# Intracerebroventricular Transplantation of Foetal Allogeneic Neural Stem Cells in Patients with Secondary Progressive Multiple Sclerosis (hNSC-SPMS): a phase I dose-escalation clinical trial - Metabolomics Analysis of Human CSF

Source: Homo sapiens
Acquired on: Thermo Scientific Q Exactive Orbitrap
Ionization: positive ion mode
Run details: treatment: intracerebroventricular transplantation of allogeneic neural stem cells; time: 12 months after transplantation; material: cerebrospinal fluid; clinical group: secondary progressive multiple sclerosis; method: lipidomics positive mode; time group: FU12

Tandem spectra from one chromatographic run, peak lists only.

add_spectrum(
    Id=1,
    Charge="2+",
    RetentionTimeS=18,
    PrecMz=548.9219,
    mass=np.array([58.8207, 77.3595, 80.9485, 82.9456, 84.8266, 96.2335, 104.9927, 122.3100, 128.4124, 128.9536, 162.9502, 186.9953, 191.0410, 196.8651, 198.8623, 200.1838, 220.9093, 244.9539, 254.8240, 256.8209, 257.1708, 268.9157, 268.9995, 292.9610, 445.6422, 482.6079, 577.2864]),
    height=np.array([18, 20, 818, 96, 20, 27, 999, 21, 24, 461, 110, 655, 39, 35, 64, 22, 71, 907, 30, 83, 30, 51, 213, 40, 22, 24, 33])
)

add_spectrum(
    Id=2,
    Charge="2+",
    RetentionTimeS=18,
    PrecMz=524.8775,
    mass=np.array([51.3867, 53.8416, 79.6420, 80.9485, 88.2850, 104.9927, 124.7022, 128.9535, 134.5199, 162.9508, 186.9952, 191.0413, 191.4881, 191.8889, 197.4791, 208.3666, 213.1667, 220.9092, 240.8758, 244.9539, 268.9138, 268.9983, 338.0894, 384.9411, 403.0628, 405.4382, 523.1116]),
    height=np.array([22, 23, 29, 999, 29, 940, 27, 449, 26, 160, 452, 32, 34, 32, 29, 28, 31, 243, 31, 941, 43, 94, 28, 30, 31, 37, 32])
)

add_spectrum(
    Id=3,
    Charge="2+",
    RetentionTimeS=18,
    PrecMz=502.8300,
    mass=np.array([50.9461, 51.0489, 53.1510, 80.9485, 82.9456, 86.8709, 91.3943, 92.1611, 104.9927, 105.5728, 128.9536, 132.5035, 152.6014, 162.9510, 164.9471, 186.9954, 198.8455, 198.8627, 220.9096, 222.9072, 244.9540, 246.9510, 270.9813, 280.8652, 349.1789, 484.7461]),
    height=np.array([27, 28, 27, 999, 382, 33, 32, 43, 895, 40, 593, 38, 33, 99, 41, 181, 35, 78, 190, 233, 316, 115, 53, 39, 37, 35])
)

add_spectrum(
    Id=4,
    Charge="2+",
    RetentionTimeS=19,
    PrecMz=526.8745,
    mass=np.array([57.8273, 62.8216, 62.9827, 68.3225, 70.1108, 71.3683, 80.9486, 82.9456, 88.4259, 101.3061, 104.9928, 108.5857, 128.9536, 135.0029, 135.6477, 146.5147, 162.9510, 164.9481, 186.9952, 188.0267, 191.4074, 220.9093, 222.9063, 244.9541, 246.9510, 268.9990, 295.0285]),
    height=np.array([27, 28, 32, 31, 26, 26, 717, 367, 33, 30, 999, 31, 672, 34, 30, 38, 86, 45, 445, 39, 31, 70, 182, 590, 302, 55, 35])
)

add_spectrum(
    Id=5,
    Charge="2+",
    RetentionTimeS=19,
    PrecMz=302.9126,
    mass=np.array([59.8120, 61.8011, 62.9826, 80.9485, 98.5587, 104.9927, 128.9536, 162.9511, 163.0340, 186.9954, 191.0403, 206.2752, 220.9101, 244.9543]),
    height=np.array([11, 10, 17, 999, 12, 466, 452, 57, 17, 39, 49, 12, 18, 23])
)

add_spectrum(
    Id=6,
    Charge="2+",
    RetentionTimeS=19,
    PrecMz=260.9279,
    mass=np.array([62.9826, 80.9486, 82.9456, 96.9223, 120.9665]),
    height=np.array([261, 94, 128, 999, 42])
)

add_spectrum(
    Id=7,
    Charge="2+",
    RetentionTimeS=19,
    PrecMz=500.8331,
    mass=np.array([50.3081, 67.5449, 74.1885, 80.9486, 90.7561, 104.9926, 128.9536, 135.0023, 186.9951, 220.9092, 244.9542, 408.3393]),
    height=np.array([42, 47, 52, 999, 46, 837, 560, 69, 332, 307, 397, 58])
)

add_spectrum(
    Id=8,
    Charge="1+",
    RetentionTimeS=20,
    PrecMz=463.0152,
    mass=np.array([62.9826, 67.9937, 91.0580, 96.9221, 98.9196, 102.9522, 104.9923, 128.9538, 135.0029, 167.0553, 186.9943, 223.0636, 225.0424, 285.0095, 299.0616, 359.0266]),
    height=np.array([127, 35, 85, 62, 89, 36, 91, 166, 999, 61, 66, 87, 41, 49, 109, 56])
)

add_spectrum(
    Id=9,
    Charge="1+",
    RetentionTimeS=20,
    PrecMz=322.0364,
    mass=np.array([76.9937, 80.9487, 104.9928, 158.0301, 168.8017, 220.9939, 230.2227, 240.0327, 299.0608]),
    height=np.array([15, 46, 62, 999, 16, 18, 18, 56, 31])
)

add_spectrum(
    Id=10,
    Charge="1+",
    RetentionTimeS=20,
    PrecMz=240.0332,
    mass=np.array([60.6768, 60.7657, 71.3941, 80.9485, 82.9456, 153.7103, 158.0301]),
    height=np.array([10, 11, 11, 90, 42, 13, 999])
)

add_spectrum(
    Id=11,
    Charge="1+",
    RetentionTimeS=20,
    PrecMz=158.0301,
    mass=np.array([70.0152, 78.0966, 91.1164, 140.1070, 158.0299]),
    height=np.array([99, 94, 87, 275, 999])
)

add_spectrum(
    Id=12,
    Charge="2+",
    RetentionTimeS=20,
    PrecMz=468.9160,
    mass=np.array([62.9825, 70.7764, 72.4208, 76.4254, 80.9486, 82.6016, 82.9456, 96.2800, 104.9927, 128.9536, 162.9509, 164.9490, 186.9953, 222.9066, 244.9536, 246.9505, 268.9982, 306.0142, 306.1912, 382.4757, 411.4881]),
    height=np.array([17, 15, 17, 15, 501, 16, 455, 17, 999, 537, 63, 36, 422, 71, 295, 301, 70, 18, 18, 23, 19])
)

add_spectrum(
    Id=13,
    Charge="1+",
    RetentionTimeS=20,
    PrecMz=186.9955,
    mass=np.array([104.9927]),
    height=np.array([999])
)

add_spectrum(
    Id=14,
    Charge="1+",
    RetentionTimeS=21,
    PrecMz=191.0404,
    mass=np.array([62.9827, 167.0556, 173.0298, 191.0403]),
    height=np.array([25, 21, 142, 999])
)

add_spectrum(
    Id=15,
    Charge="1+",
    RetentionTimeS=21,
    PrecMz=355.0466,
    mass=np.array([62.9826, 66.0812, 80.9487, 84.0795, 91.0578, 92.0866, 110.9370, 116.0230, 128.9538, 139.0451, 173.0299, 178.8991, 191.0403, 191.0764, 213.0223, 231.0331, 285.0090]),
    height=np.array([63, 11, 29, 11, 35, 11, 14, 13, 29, 12, 36, 23, 999, 243, 28, 45, 22])
)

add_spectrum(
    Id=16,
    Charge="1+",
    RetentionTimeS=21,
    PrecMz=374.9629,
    mass=np.array([80.9485, 128.9537, 158.0299]),
    height=np.array([30, 999, 18])
)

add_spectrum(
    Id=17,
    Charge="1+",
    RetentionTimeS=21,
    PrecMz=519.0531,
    mass=np.array([66.0859, 77.0782, 96.9229, 104.1244, 128.9541, 144.9276, 191.0404, 191.0770, 295.0260, 454.0741, 507.0266]),
    height=np.array([62, 74, 92, 73, 429, 116, 999, 299, 221, 87, 92])
)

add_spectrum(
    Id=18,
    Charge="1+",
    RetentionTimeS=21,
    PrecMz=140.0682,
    mass=np.array([74.0972, 98.9761, 111.0994, 114.0891, 134.9965, 140.0682]),
    height=np.array([398, 29, 28, 54, 35, 999])
)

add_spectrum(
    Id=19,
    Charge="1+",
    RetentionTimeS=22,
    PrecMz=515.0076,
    mass=np.array([104.9927, 128.9536, 186.9954, 268.9983, 292.9594]),
    height=np.array([885, 288, 999, 445, 26])
)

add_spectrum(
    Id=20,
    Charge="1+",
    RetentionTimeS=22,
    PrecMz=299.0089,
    mass=np.array([62.9826, 104.9927, 128.9534, 135.0029]),
    height=np.array([24, 31, 17, 999])
)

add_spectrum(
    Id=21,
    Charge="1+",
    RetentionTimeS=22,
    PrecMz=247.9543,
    mass=np.array([51.8988, 53.9787, 82.9456, 104.9928, 105.9958, 225.0436]),
    height=np.array([56, 44, 999, 564, 392, 80])
)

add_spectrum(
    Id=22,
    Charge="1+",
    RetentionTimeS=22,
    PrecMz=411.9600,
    mass=np.array([82.9457, 104.9927, 105.9959, 128.9538, 203.1832, 248.0041, 327.9603]),
    height=np.array([325, 999, 205, 474, 147, 173, 168])
)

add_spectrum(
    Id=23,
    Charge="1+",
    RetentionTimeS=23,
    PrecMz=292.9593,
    mass=np.array([128.9536]),
    height=np.array([999])
)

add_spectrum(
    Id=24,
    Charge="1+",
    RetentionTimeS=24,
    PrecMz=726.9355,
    mass=np.array([50.9365, 55.0535, 65.0815, 111.0666, 124.1379, 128.9541, 148.0058, 164.8907, 188.9136, 234.9177, 240.2555, 256.1157, 316.9207, 340.8826, 398.9242, 417.3013]),
    height=np.array([101, 91, 103, 129, 117, 243, 116, 158, 136, 262, 129, 130, 999, 204, 227, 148])
)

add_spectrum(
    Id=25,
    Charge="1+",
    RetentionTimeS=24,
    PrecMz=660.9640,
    mass=np.array([65.0492, 68.0899, 97.8553, 128.9537, 316.9172, 457.2356]),
    height=np.array([192, 199, 190, 999, 233, 235])
)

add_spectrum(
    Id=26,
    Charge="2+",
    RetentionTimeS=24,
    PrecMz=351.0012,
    mass=np.array([104.9927, 128.9536, 186.9953, 268.9972]),
    height=np.array([999, 284, 403, 26])
)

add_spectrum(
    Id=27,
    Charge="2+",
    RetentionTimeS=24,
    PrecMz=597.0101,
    mass=np.array([104.9927, 128.9536, 147.0167, 186.9954, 188.5516, 250.0608, 258.7161, 263.7095, 268.9984, 275.5597, 292.9599, 316.9187]),
    height=np.array([678, 362, 10, 999, 10, 10, 11, 11, 591, 10, 77, 17])
)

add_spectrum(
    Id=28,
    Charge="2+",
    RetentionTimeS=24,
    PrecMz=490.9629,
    mass=np.array([59.1326, 69.5142, 76.6738, 80.9485, 95.1401, 97.0639, 104.9927, 128.1203, 128.9536, 162.9511, 186.9955, 201.1896, 244.4598, 244.9539, 268.9983, 292.9616, 460.1988, 498.9143]),
    height=np.array([20, 21, 21, 473, 23, 24, 999, 21, 611, 89, 763, 23, 29, 386, 208, 31, 25, 24])
)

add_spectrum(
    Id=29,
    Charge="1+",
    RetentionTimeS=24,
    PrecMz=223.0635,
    mass=np.array([73.0478, 80.9485, 82.9456, 91.0581, 104.9927, 171.7959, 197.0597, 207.0316, 209.0119, 214.1402, 223.0636]),
    height=np.array([28, 457, 391, 55, 175, 23, 25, 139, 51, 29, 999])
)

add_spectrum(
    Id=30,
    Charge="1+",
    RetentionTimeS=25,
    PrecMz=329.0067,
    mass=np.array([62.9825, 78.9563, 82.9455, 104.9927, 128.9536, 186.9957, 247.0045, 326.2521]),
    height=np.array([20, 76, 64, 999, 229, 43, 130, 15])
)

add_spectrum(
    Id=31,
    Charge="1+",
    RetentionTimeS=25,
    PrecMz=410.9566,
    mass=np.array([82.9455, 104.9927, 128.9535, 186.9954, 246.9511, 247.0034, 268.2115, 368.0447, 376.1254]),
    height=np.array([237, 999, 451, 268, 55, 197, 46, 42, 36])
)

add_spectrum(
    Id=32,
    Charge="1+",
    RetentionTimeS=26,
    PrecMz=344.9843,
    mass=np.array([59.0654, 62.9827, 63.0039, 104.9927, 128.9536, 262.9811]),
    height=np.array([38, 132, 40, 999, 84, 249])
)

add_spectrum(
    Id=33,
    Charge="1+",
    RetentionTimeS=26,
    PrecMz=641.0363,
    mass=np.array([62.9826, 68.0623, 104.9929, 112.1332, 115.0891, 144.9846, 158.2032, 177.1566, 186.9955, 193.0735, 198.0944, 226.9874, 268.9968, 460.9389, 510.2210]),
    height=np.array([595, 203, 303, 213, 210, 410, 250, 232, 622, 240, 229, 999, 484, 281, 269])
)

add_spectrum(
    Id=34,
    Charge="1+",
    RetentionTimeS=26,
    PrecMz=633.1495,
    mass=np.array([128.9541, 302.3448, 330.2351, 350.9067, 360.8151, 418.0284, 633.1474]),
    height=np.array([571, 430, 417, 425, 521, 471, 999])
)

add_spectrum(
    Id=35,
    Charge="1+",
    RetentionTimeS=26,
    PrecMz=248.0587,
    mass=np.array([82.9456, 104.9928, 105.9959, 208.0855, 225.0426]),
    height=np.array([291, 999, 259, 126, 957])
)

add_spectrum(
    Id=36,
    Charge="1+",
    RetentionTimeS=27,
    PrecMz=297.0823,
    mass=np.array([91.0580, 92.0255, 98.9150, 116.1012, 168.9529, 182.7882, 225.0419, 283.0303]),
    height=np.array([422, 148, 149, 165, 183, 168, 237, 999])
)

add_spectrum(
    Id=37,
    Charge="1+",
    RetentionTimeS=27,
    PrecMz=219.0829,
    mass=np.array([62.9827, 134.9964, 136.9396, 159.0506, 177.0614, 219.0831]),
    height=np.array([111, 174, 99, 465, 288, 999])
)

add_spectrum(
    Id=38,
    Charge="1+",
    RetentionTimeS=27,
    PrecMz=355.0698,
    mass=np.array([73.0476, 91.0582, 96.1111, 101.9851, 128.9540, 191.0412, 191.0769, 205.8008, 285.0103]),
    height=np.array([391, 999, 173, 152, 291, 774, 520, 177, 579])
)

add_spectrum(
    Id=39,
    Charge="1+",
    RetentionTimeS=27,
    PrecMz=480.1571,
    mass=np.array([91.0580, 249.1579, 317.3129, 342.3628, 371.8882, 433.6664]),
    height=np.array([939, 715, 999, 812, 906, 796])
)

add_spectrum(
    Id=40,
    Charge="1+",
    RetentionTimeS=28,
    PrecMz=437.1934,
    mass=np.array([303.1196, 437.1934]),
    height=np.array([16, 999])
)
